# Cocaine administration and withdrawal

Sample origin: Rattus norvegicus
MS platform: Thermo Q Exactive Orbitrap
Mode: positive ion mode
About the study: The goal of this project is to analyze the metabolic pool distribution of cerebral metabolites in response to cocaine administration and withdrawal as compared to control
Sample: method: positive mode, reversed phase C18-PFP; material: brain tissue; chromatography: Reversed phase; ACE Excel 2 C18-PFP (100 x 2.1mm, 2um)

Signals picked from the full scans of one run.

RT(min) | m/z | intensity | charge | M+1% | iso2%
2.21 | 599.4 | 4.9e4 | 1 | 37 | -
2.21 | 655.0 | 3.4e4 | - | - | -
2.22 | 192.2 | 1.1e5 | - | - | -
2.22 | 213.0 | 9.2e4 | - | - | -
2.22 | 193.3 | 7.4e4 | - | - | -
2.22 | 194.1 | 6.3e4 | - | - | -
2.22 | 390.9 | 5.0e4 | - | - | -
2.22 | 417.2 | 4.2e4 | - | - | -
2.22 | 435.9 | 3.8e4 | - | - | -
2.23 | 96.0 | 1.0e5 | - | - | -
2.23 | 402.9 | 6.0e4 | - | - | -
2.23 | 191.2 | 3.4e4 | - | - | -
2.23 | 281.2 | 1.0e5 | - | - | -
2.23 | 397.9 | 5.0e4 | - | - | -
2.23 | 491.0 | 4.4e4 | - | - | -
2.24 | 354.1 | 1.4e5 | 1 | 29 | -
2.24 | 706.7 | 1.4e5 | - | - | -
2.24 | 707.5 | 1.3e5 | 1 | 16 | -
2.24 | 302.4 | 1.2e5 | - | - | -
2.24 | 338.9 | 3.7e4 | - | - | -
2.24 | 478.7 | 3.3e4 | - | - | -
2.24 | 318.1 | 3.2e4 | - | - | -
2.24 | 348.9 | 1.2e5 | - | - | -
2.24 | 808.1 | 4.1e4 | - | - | -
2.24 | 631.9 | 3.9e4 | 1 | 41 | -
2.24 | 820.7 | 3.2e4 | - | - | -
2.24 | 507.8 | 3.0e4 | - | - | -
2.25 | 335.6 | 5.7e4 | - | - | -
2.25 | 869.8 | 4.2e4 | 1 | 44 | -
2.25 | 264.9 | 3.4e4 | - | - | -
2.25 | 123.2 | 3.3e4 | - | - | -
2.25 | 526.3 | 3.1e4 | - | - | -
2.26 | 525.8 | 4.5e4 | - | - | -
2.26 | 298.1 | 4.2e4 | - | - | -
2.26 | 223.2 | 1.4e5 | - | - | -
2.26 | 359.4 | 5.6e4 | - | - | -
2.26 | 164.1 | 4.0e4 | - | - | -
2.26 | 460.1 | 3.1e4 | - | - | -
2.26 | 267.2 | 3.0e4 | - | - | -
2.27 | 456.5 | 1.0e5 | - | - | -
2.27 | 259.3 | 6.9e4 | - | - | -
2.27 | 457.6 | 6.1e4 | 1 | 27 | -
2.27 | 459.3 | 4.4e4 | - | - | -
2.28 | 804.0 | 3.0e4 | - | - | -
2.28 | 368.2 | 6.2e4 | - | - | -
2.28 | 295.1 | 5.4e4 | - | - | -
2.28 | 510.5 | 4.2e4 | - | - | -
2.29 | 495.0 | 7.4e4 | - | - | -
2.30 | 465.3 | 9.6e4 | 1 | 19 | -
2.30 | 696.6 | 9.5e4 | - | - | -
2.30 | 464.8 | 1.4e5 | - | - | -
2.30 | 225.1 | 3.8e4 | - | - | -
2.30 | 697.3 | 3.6e4 | - | - | -
2.30 | 613.2 | 3.0e4 | - | - | -
2.31 | 95.5 | 3.8e4 | - | - | -
2.32 | 367.9 | 1.3e5 | - | - | -
2.32 | 324.2 | 7.1e4 | 1 | 30 | -
2.32 | 650.8 | 3.6e4 | - | - | -
2.32 | 229.2 | 3.1e4 | - | - | -
2.32 | 481.9 | 1.0e5 | - | - | -
2.32 | 361.3 | 3.8e4 | - | - | -
2.33 | 221.3 | 1.2e5 | - | - | -
2.33 | 448.2 | 4.1e4 | 1 | 36 | -
2.33 | 117.2 | 3.9e4 | - | - | -
2.33 | 292.4 | 3.8e4 | - | - | -
2.33 | 372.1 | 3.7e4 | - | - | -
2.33 | 342.0 | 3.1e4 | - | - | -
2.34 | 367.5 | 4.9e4 | - | - | -
2.34 | 582.2 | 3.2e4 | - | - | -
2.34 | 364.1 | 5.2e4 | 1 | 25 | 20
2.35 | 253.3 | 1.4e5 | - | - | -
2.35 | 300.4 | 1.0e5 | - | - | -
2.35 | 356.2 | 6.6e4 | - | - | -
2.35 | 522.2 | 3.1e4 | - | - | -
2.35 | 252.3 | 3.0e4 | - | - | -
2.36 | 355.9 | 9.6e4 | - | - | -
2.36 | 336.9 | 5.1e4 | - | - | -
2.36 | 222.2 | 4.3e4 | - | - | -
2.36 | 95.7 | 7.2e4 | - | - | -
2.36 | 476.6 | 7.0e4 | 1 | 32 | -
2.36 | 249.2 | 6.7e4 | - | - | -
2.36 | 206.1 | 5.5e4 | - | - | -
2.36 | 281.2 | 5.5e4 | - | - | -
2.36 | 354.0 | 5.0e4 | - | - | -
2.37 | 460.2 | 6.1e4 | 1 | 40 | 29
2.37 | 226.0 | 5.7e4 | - | - | -
2.38 | 306.3 | 7.7e4 | - | - | -
2.38 | 274.0 | 5.7e4 | - | - | -
2.38 | 488.0 | 4.1e4 | - | - | -
2.38 | 297.3 | 3.5e4 | - | - | -
2.38 | 295.2 | 7.6e4 | 1 | 31 | -
2.38 | 577.8 | 5.8e4 | - | - | -
2.38 | 338.2 | 4.9e4 | 1 | 30 | -
2.38 | 176.0 | 4.1e4 | - | - | -
2.39 | 216.1 | 6.8e4 | - | - | -
2.39 | 137.2 | 4.4e4 | - | - | -
2.39 | 172.1 | 3.4e4 | - | - | -
2.39 | 515.1 | 3.3e4 | - | - | -
2.40 | 214.0 | 3.0e4 | - | - | -
2.40 | 426.2 | 3.0e4 | - | - | -
2.41 | 144.3 | 5.7e4 | - | - | -
2.41 | 231.2 | 3.2e4 | - | - | -
2.41 | 440.7 | 7.4e4 | - | - | -
2.41 | 147.1 | 3.7e4 | - | - | -
2.42 | 292.4 | 4.6e4 | - | - | -
2.43 | 704.0 | 5.1e4 | - | - | -
2.43 | 563.4 | 3.7e4 | - | - | -
2.43 | 199.1 | 9.7e4 | - | - | -
2.43 | 267.1 | 5.3e4 | - | - | -
2.43 | 573.3 | 3.4e4 | - | - | -
2.43 | 686.2 | 3.2e4 | - | - | -
2.43 | 161.1 | 3.2e4 | - | - | -
2.43 | 382.5 | 3.0e4 | - | - | -
2.44 | 344.9 | 5.5e4 | - | - | -
2.44 | 319.2 | 3.8e4 | - | - | -
2.45 | 526.9 | 1.1e5 | - | - | -
2.45 | 274.1 | 7.4e4 | - | - | -
2.45 | 523.1 | 3.5e4 | - | - | -
2.45 | 413.0 | 1.2e5 | 1 | 22 | -
2.45 | 395.5 | 1.2e5 | - | - | -
2.45 | 87.2 | 5.4e4 | - | - | -
2.45 | 705.0 | 3.7e4 | - | - | -
2.46 | 626.1 | 1.1e5 | 1 | 36 | 26
2.46 | 262.2 | 1.0e5 | 1 | 27 | -
2.46 | 813.7 | 7.5e4 | - | - | -
2.46 | 669.5 | 6.1e4 | 1 | 53 | 24
2.46 | 976.3 | 5.0e4 | - | - | -
2.46 | 610.5 | 4.6e4 | - | - | -
2.46 | 305.2 | 3.6e4 | - | - | -
2.46 | 370.5 | 3.2e4 | - | - | -
2.47 | 283.2 | 4.5e4 | - | - | -
2.47 | 356.2 | 3.8e4 | - | - | -
2.47 | 373.1 | 3.1e4 | - | - | -
2.47 | 812.9 | 6.0e4 | - | - | -
2.47 | 697.7 | 3.8e4 | - | - | -
2.47 | 436.5 | 3.6e4 | - | - | -
2.48 | 477.1 | 1.1e5 | - | - | -
2.48 | 314.2 | 5.7e4 | - | - | -
2.48 | 595.6 | 3.8e4 | - | - | -
2.49 | 794.5 | 9.8e4 | - | - | -
2.49 | 261.2 | 9.7e4 | - | - | -
2.49 | 361.1 | 7.0e4 | 1 | 23 | -
2.49 | 545.3 | 5.9e4 | - | - | -
2.49 | 503.2 | 4.4e4 | - | - | -
2.49 | 650.2 | 4.0e4 | - | - | -
2.49 | 577.0 | 3.6e4 | - | - | -
2.49 | 426.0 | 3.4e4 | - | - | -
2.50 | 360.3 | 1.2e5 | - | - | -
2.50 | 494.9 | 9.7e4 | 1 | 34 | -
2.50 | 207.2 | 8.6e4 | - | - | -
2.50 | 872.7 | 7.3e4 | 1 | 22 | -
2.50 | 228.2 | 5.2e4 | - | - | -
2.50 | 741.6 | 3.5e4 | - | - | -
2.51 | 571.4 | 8.8e4 | - | - | -
2.51 | 582.2 | 6.1e4 | - | - | -
2.51 | 218.1 | 5.8e4 | - | - | -
2.51 | 440.1 | 4.2e4 | 1 | 35 | -
2.51 | 457.4 | 4.4e4 | - | - | -
2.51 | 577.8 | 3.9e4 | 1 | 49 | -
2.52 | 96.0 | 1.1e5 | - | - | -
2.52 | 488.6 | 5.4e4 | - | - | -
2.52 | 653.1 | 5.2e4 | - | - | -
2.52 | 438.1 | 4.7e4 | - | - | -
2.52 | 330.1 | 3.0e4 | - | - | -
2.53 | 435.9 | 5.8e4 | - | - | -
2.53 | 366.7 | 5.0e4 | - | - | -
2.53 | 819.8 | 3.4e4 | 1 | 47 | -
2.53 | 398.2 | 3.2e4 | - | - | -
2.54 | 703.6 | 9.8e4 | 1 | 29 | -
2.54 | 983.3 | 5.5e4 | 1 | 55 | -
2.54 | 742.9 | 5.4e4 | - | - | -
2.54 | 442.8 | 3.5e4 | - | - | -
2.54 | 348.2 | 3.4e4 | - | - | -
2.54 | 486.3 | 5.1e4 | - | - | -
2.55 | 402.5 | 8.2e4 | - | - | -
2.55 | 179.2 | 5.0e4 | - | - | -
2.55 | 295.3 | 4.7e4 | - | - | -
2.56 | 300.0 | 6.5e4 | - | - | -
2.56 | 403.3 | 4.5e4 | - | - | -
2.56 | 414.2 | 4.2e4 | - | - | -
2.56 | 442.5 | 1.1e5 | - | - | -
2.56 | 598.7 | 9.9e4 | - | - | -
2.56 | 449.1 | 9.4e4 | - | - | -
2.56 | 362.3 | 5.5e4 | - | - | -
2.56 | 648.3 | 5.0e4 | - | - | -
2.56 | 736.2 | 4.3e4 | 1 | 44 | -
2.56 | 433.4 | 4.3e4 | - | - | -
2.56 | 284.3 | 4.2e4 | - | - | -
2.56 | 382.1 | 3.8e4 | - | - | -
2.57 | 597.7 | 1.4e5 | - | - | -
2.57 | 358.1 | 1.2e5 | - | - | -
2.57 | 361.2 | 1.0e5 | - | - | -
2.57 | 167.1 | 8.8e4 | - | - | -
2.57 | 432.6 | 8.8e4 | - | - | -
2.57 | 364.0 | 8.4e4 | - | - | -
2.57 | 593.5 | 7.8e4 | - | - | -
2.57 | 192.2 | 6.0e4 | - | - | -
2.57 | 365.7 | 6.0e4 | - | - | -
2.57 | 536.9 | 5.2e4 | - | - | -
2.57 | 152.2 | 5.1e4 | - | - | -
2.57 | 440.8 | 4.8e4 | - | - | -
2.57 | 381.1 | 4.7e4 | - | - | -
2.57 | 557.6 | 4.1e4 | - | - | -
2.57 | 544.3 | 4.1e4 | - | - | -
2.57 | 609.7 | 3.9e4 | - | - | -
2.57 | 556.2 | 3.9e4 | - | - | -
2.57 | 303.0 | 3.6e4 | - | - | -
2.57 | 439.8 | 3.5e4 | - | - | -
2.57 | 286.1 | 3.3e4 | - | - | -
2.57 | 662.8 | 3.1e4 | - | - | -
2.57 | 570.9 | 3.1e4 | - | - | -
2.57 | 285.2 | 3.0e4 | - | - | -
2.57 | 590.4 | 3.0e4 | - | - | -
2.57 | 472.8 | 3.0e4 | - | - | -
2.58 | 374.1 | 1.0e5 | - | - | -
2.58 | 586.7 | 7.7e4 | - | - | -
2.58 | 585.9 | 5.5e4 | - | - | -
2.58 | 564.8 | 5.4e4 | - | - | -
2.58 | 578.1 | 5.3e4 | - | - | -
2.58 | 643.9 | 4.9e4 | - | - | -
2.58 | 727.9 | 4.7e4 | - | - | -
2.58 | 693.0 | 4.7e4 | - | - | -
2.58 | 687.9 | 4.2e4 | - | - | -
2.58 | 558.4 | 4.1e4 | - | - | -
2.58 | 794.4 | 4.0e4 | - | - | -
2.58 | 557.0 | 3.5e4 | - | - | -
2.58 | 630.4 | 3.3e4 | - | - | -
2.58 | 350.2 | 3.3e4 | - | - | -
2.58 | 581.7 | 3.3e4 | - | - | -
2.58 | 720.4 | 3.2e4 | - | - | -
2.58 | 735.3 | 3.2e4 | - | - | -
2.58 | 563.1 | 3.2e4 | - | - | -
2.58 | 609.3 | 3.2e4 | - | - | -
2.58 | 596.6 | 8.7e4 | - | - | -
2.58 | 584.1 | 7.6e4 | - | - | -
2.58 | 245.0 | 5.5e4 | - | - | -
2.58 | 561.0 | 5.3e4 | - | - | -
2.58 | 657.5 | 4.9e4 | - | - | -
2.58 | 558.9 | 4.7e4 | - | - | -
2.58 | 541.8 | 4.2e4 | - | - | -
2.58 | 274.0 | 4.0e4 | - | - | -
2.58 | 803.3 | 3.9e4 | - | - | -
2.58 | 686.2 | 3.9e4 | - | - | -
2.58 | 777.8 | 3.7e4 | - | - | -
2.58 | 385.0 | 3.7e4 | - | - | -
2.58 | 669.7 | 3.6e4 | - | - | -
2.58 | 789.5 | 3.3e4 | - | - | -
2.59 | 110.2 | 1.3e5 | 1 | 16 | -
2.59 | 390.2 | 1.0e5 | - | - | -
2.59 | 589.9 | 9.9e4 | - | - | -
2.59 | 593.0 | 9.3e4 | 1 | 43 | -
2.59 | 444.6 | 8.8e4 | - | - | -
2.59 | 574.0 | 8.4e4 | - | - | -
2.59 | 590.9 | 7.7e4 | - | - | -
2.59 | 612.0 | 6.2e4 | - | - | -
2.59 | 588.8 | 5.5e4 | - | - | -
2.59 | 584.8 | 5.5e4 | - | - | -
2.59 | 579.1 | 5.0e4 | - | - | -
2.59 | 618.1 | 4.7e4 | - | - | -
2.59 | 599.8 | 4.7e4 | - | - | -
2.59 | 603.1 | 4.5e4 | 1 | 51 | -
2.59 | 443.4 | 4.5e4 | - | - | -
2.59 | 372.1 | 4.2e4 | - | - | -
2.59 | 602.0 | 4.1e4 | - | - | -
2.59 | 733.5 | 3.3e4 | - | - | -
2.59 | 383.4 | 3.0e4 | - | - | -
2.60 | 592.0 | 1.3e5 | - | - | -
2.60 | 606.0 | 1.1e5 | 1 | 60 | -
2.60 | 373.2 | 1.0e5 | - | - | -
2.60 | 577.0 | 9.8e4 | - | - | -
2.60 | 301.9 | 7.3e4 | - | - | -
2.60 | 442.3 | 4.7e4 | - | - | -
2.60 | 615.0 | 4.7e4 | 1 | 60 | -
2.60 | 720.8 | 4.3e4 | - | - | -
2.60 | 798.7 | 4.0e4 | - | - | -
2.60 | 600.7 | 3.9e4 | - | - | -
2.60 | 541.3 | 3.5e4 | - | - | -
2.60 | 797.4 | 3.3e4 | - | - | -
2.60 | 610.7 | 3.2e4 | - | - | -
2.60 | 629.4 | 3.1e4 | - | - | -
2.61 | 316.1 | 6.1e4 | - | - | -
2.61 | 319.2 | 5.0e4 | 1 | 32 | -
2.61 | 854.2 | 3.7e4 | 1 | 70 | -
2.61 | 287.1 | 3.3e4 | - | - | -
2.61 | 796.3 | 3.2e4 | - | - | -
2.61 | 341.4 | 5.4e4 | - | - | -
2.61 | 318.2 | 5.2e4 | - | - | -
2.61 | 826.2 | 5.0e4 | 1 | 46 | -
2.61 | 474.8 | 4.1e4 | - | - | -
2.61 | 218.1 | 3.9e4 | - | - | -
2.61 | 908.7 | 3.3e4 | - | - | -
2.61 | 288.2 | 3.0e4 | - | - | -
2.62 | 217.1 | 1.2e5 | - | - | -
2.62 | 659.0 | 9.7e4 | 1 | 24 | -
2.62 | 791.3 | 8.1e4 | - | - | -
2.62 | 393.3 | 5.9e4 | 1 | 26 | -
2.62 | 755.7 | 4.4e4 | 1 | 46 | -
2.62 | 710.8 | 4.4e4 | - | - | -
2.62 | 291.2 | 3.5e4 | - | - | -
2.63 | 194.2 | 1.3e5 | - | - | -
2.63 | 947.5 | 7.9e4 | 1 | 41 | 27
2.63 | 195.1 | 7.8e4 | - | - | -
2.63 | 796.6 | 4.9e4 | - | - | -
2.63 | 607.3 | 3.5e4 | - | - | -
2.63 | 162.1 | 5.6e4 | - | - | -
2.63 | 242.3 | 4.7e4 | - | - | -
2.63 | 670.3 | 3.7e4 | - | - | -
2.63 | 509.7 | 3.6e4 | - | - | -
2.63 | 948.1 | 3.2e4 | 1 | 69 | -
2.63 | 125.2 | 3.1e4 | - | - | -
2.64 | 453.8 | 1.0e5 | 1 | 18 | -
2.64 | 756.0 | 7.0e4 | 1 | 29 | -
2.64 | 531.1 | 4.9e4 | - | - | -
2.64 | 623.1 | 4.6e4 | 1 | 46 | -
2.64 | 158.2 | 3.7e4 | - | - | -
2.64 | 873.1 | 3.7e4 | - | - | -
2.64 | 608.1 | 3.6e4 | - | - | -
2.65 | 663.5 | 8.5e4 | - | - | -
2.65 | 833.0 | 7.8e4 | - | - | -
2.65 | 755.3 | 7.8e4 | - | - | -
2.65 | 485.9 | 6.1e4 | - | - | -
2.65 | 816.9 | 5.9e4 | 1 | 55 | -
2.65 | 828.8 | 5.4e4 | - | - | -
2.65 | 340.2 | 3.7e4 | - | - | -
2.65 | 559.8 | 3.4e4 | - | - | -
2.65 | 442.5 | 6.2e4 | - | - | -
2.65 | 600.4 | 5.6e4 | - | - | -
2.65 | 333.2 | 5.3e4 | - | - | -
2.65 | 311.3 | 4.4e4 | - | - | -
2.65 | 427.6 | 4.1e4 | - | - | -
2.65 | 312.3 | 3.9e4 | - | - | -
2.65 | 872.3 | 3.6e4 | - | - | -
2.65 | 622.6 | 3.3e4 | - | - | -
2.65 | 639.5 | 3.3e4 | - | - | -
2.66 | 401.1 | 1.2e5 | - | - | -
2.66 | 720.3 | 8.2e4 | - | - | -
2.66 | 711.9 | 8.0e4 | 1 | 35 | -
2.66 | 724.8 | 7.2e4 | - | - | -
2.66 | 327.3 | 4.8e4 | - | - | -
2.66 | 514.7 | 4.6e4 | - | - | -
2.67 | 834.6 | 1.2e5 | 1 | 23 | -
2.67 | 568.8 | 9.3e4 | 1 | 51 | -
2.67 | 725.2 | 8.9e4 | - | - | -
2.67 | 899.9 | 7.0e4 | - | - | -
2.67 | 514.9 | 4.8e4 | - | - | -
2.67 | 966.2 | 4.5e4 | - | - | -
2.67 | 596.0 | 3.6e4 | - | - | -
2.67 | 671.4 | 3.5e4 | - | - | -
2.67 | 709.6 | 3.4e4 | - | - | -
2.67 | 580.2 | 1.1e5 | - | - | -
2.67 | 295.1 | 8.1e4 | 1 | 32 | -
2.67 | 569.7 | 7.3e4 | - | - | -
2.67 | 204.4 | 3.8e4 | - | - | -
2.67 | 581.9 | 3.6e4 | - | - | -
2.67 | 468.4 | 3.5e4 | - | - | -
2.67 | 692.1 | 3.4e4 | - | - | -
2.68 | 209.2 | 1.2e5 | - | - | -
2.68 | 569.1 | 9.9e4 | 1 | 48 | -
2.68 | 224.2 | 4.8e4 | - | - | -
2.68 | 525.1 | 4.4e4 | - | - | -
2.68 | 784.9 | 3.9e4 | - | - | -
2.69 | 628.2 | 8.9e4 | - | - | -
2.69 | 502.4 | 8.4e4 | - | - | -
2.69 | 627.4 | 6.8e4 | 1 | 41 | -
2.69 | 529.5 | 6.3e4 | - | - | -
2.69 | 530.3 | 5.8e4 | - | - | -
2.69 | 836.5 | 4.5e4 | - | - | -
2.69 | 705.7 | 4.4e4 | 1 | 35 | -
2.69 | 795.4 | 3.9e4 | - | - | -
2.69 | 97.9 | 3.1e4 | - | - | -
2.69 | 636.5 | 3.1e4 | - | - | -
2.69 | 529.8 | 6.7e4 | - | - | -
2.69 | 650.6 | 5.9e4 | - | - | -
2.69 | 594.4 | 5.2e4 | - | - | -
2.69 | 566.0 | 3.5e4 | - | - | -
2.70 | 403.2 | 4.8e4 | - | - | -
2.70 | 651.9 | 4.6e4 | - | - | -
2.70 | 641.6 | 4.3e4 | - | - | -
2.70 | 801.5 | 3.7e4 | - | - | -
2.70 | 391.2 | 3.6e4 | - | - | -
2.70 | 689.3 | 3.3e4 | - | - | -
2.71 | 674.4 | 7.1e4 | - | - | -
2.71 | 267.3 | 6.5e4 | - | - | -
2.71 | 177.1 | 4.3e4 | - | - | -
2.71 | 273.2 | 3.4e4 | - | - | -
2.71 | 644.5 | 7.3e4 | - | - | -
2.71 | 587.8 | 6.6e4 | 1 | 34 | -
2.71 | 718.4 | 5.4e4 | - | - | -
2.71 | 539.5 | 4.3e4 | - | - | -
2.71 | 674.0 | 4.0e4 | - | - | -
2.71 | 602.5 | 3.5e4 | - | - | -
2.71 | 565.2 | 3.3e4 | - | - | -
2.71 | 761.1 | 3.0e4 | 1 | 73 | -
2.72 | 209.1 | 1.2e5 | - | - | -
2.72 | 597.9 | 9.9e4 | - | - | -
2.72 | 764.5 | 4.6e4 | 1 | 48 | -
2.72 | 212.2 | 4.0e4 | - | - | -
2.72 | 791.1 | 3.8e4 | - | - | -
2.72 | 882.2 | 3.7e4 | - | - | -
2.72 | 262.0 | 3.7e4 | - | - | -
